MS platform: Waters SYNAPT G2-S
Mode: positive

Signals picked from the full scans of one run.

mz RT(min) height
229.050 0.36 6.9e2
147.011 1.43 6.7e2
229.051 1.56 8.5e2
147.011 1.64 6.1e2
147.012 2.05 5.7e2
229.051 2.07 7.9e2
268.999 2.18 1.0e3
104.993 2.18 8.4e2
186.996 2.19 1.7e3
128.954 2.19 2.5e3
292.960 2.19 6.1e2
204.104 2.27 1.7e3
221.079 2.27 8.2e2
205.104 2.28 5.7e3
139.075 2.28 2.2e3
403.193 2.28 5.6e2
213.092 2.28 1.3e3
81.033 2.28 5.7e2
138.074 2.28 4.9e2
73.045 2.29 1.1e3
337.163 2.29 7.2e2
247.115 2.29 5.0e2
212.091 2.29 5.9e2
213.078 2.29 7.4e2
229.051 2.57 6.7e2
229.052 2.62 5.0e2
147.011 2.87 6.4e2
229.051 2.91 9.3e2
229.051 3.49 8.7e2
229.051 3.98 9.4e2
136.063 4.81 2.4e3
351.194 7.43 5.0e2
351.195 7.48 5.3e2
407.222 7.93 4.8e2
408.219 8.21 5.3e2
408.216 8.40 4.9e2
407.222 8.62 4.8e2
408.218 8.66 4.9e2
408.221 8.79 5.2e2
408.217 8.95 5.0e2
